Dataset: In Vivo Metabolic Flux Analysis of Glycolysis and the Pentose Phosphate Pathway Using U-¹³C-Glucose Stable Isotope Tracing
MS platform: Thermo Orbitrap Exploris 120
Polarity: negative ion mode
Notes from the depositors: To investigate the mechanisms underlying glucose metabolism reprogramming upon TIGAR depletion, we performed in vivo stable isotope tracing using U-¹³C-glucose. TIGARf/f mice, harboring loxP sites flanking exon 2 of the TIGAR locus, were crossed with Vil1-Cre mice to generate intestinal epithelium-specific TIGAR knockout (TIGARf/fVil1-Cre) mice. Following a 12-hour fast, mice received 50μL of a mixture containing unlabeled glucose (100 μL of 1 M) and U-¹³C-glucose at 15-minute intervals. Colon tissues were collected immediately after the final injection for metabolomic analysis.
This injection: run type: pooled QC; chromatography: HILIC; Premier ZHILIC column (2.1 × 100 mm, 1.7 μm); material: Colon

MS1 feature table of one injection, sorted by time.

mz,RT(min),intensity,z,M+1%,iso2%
661.439,0.34,1.1e6,1,47,-
659.166,0.34,6.8e5,1,22,-
409.311,0.34,3.5e5,-,-,-
787.191,0.34,3.3e5,1,29,-
443.247,0.34,2.1e6,1,30,12
595.154,0.34,7.6e5,-,-,-
294.831,0.34,6.8e5,-,-,-
407.247,0.34,5.8e5,-,-,-
214.859,0.34,5.7e5,-,-,-
723.178,0.34,5.4e5,-,-,-
297.047,0.34,5.2e5,-,-,-
585.329,0.34,5.1e5,1,48,-
531.141,0.34,4.6e5,-,-,-
445.369,0.34,4.2e5,1,36,-
293.176,0.34,3.6e5,-,-,-
191.984,0.34,3.5e5,-,-,-
218.852,0.34,3.2e5,-,-,-
280.048,0.34,3.1e5,-,-,-
225.025,0.34,2.9e5,-,-,-
463.012,0.34,2.6e5,-,-,-
91.022,0.35,7.9e5,-,-,-
463.306,0.35,7.4e5,-,-,-
285.222,0.35,6.9e5,-,-,-
391.249,0.35,5.8e5,-,-,-
534.263,0.35,4.1e5,1,31,-
461.364,0.35,3.9e5,-,-,-
317.212,0.35,2.8e5,-,-,-
848.534,0.35,2.1e6,1,52,-
434.266,0.35,2.0e6,-,-,-
844.522,0.35,1.8e6,-,-,-
941.427,0.35,1.8e6,1,65,-
117.929,0.35,1.8e6,-,-,-
301.166,0.35,1.5e6,-,-,-
477.195,0.35,1.4e6,-,-,-
277.166,0.35,1.4e6,-,-,-
943.443,0.35,1.2e6,1,55,-
453.195,0.35,9.5e5,-,-,-
893.427,0.35,8.5e5,1,60,-
96.168,0.35,7.6e5,-,-,-
165.041,0.35,6.9e5,-,-,-
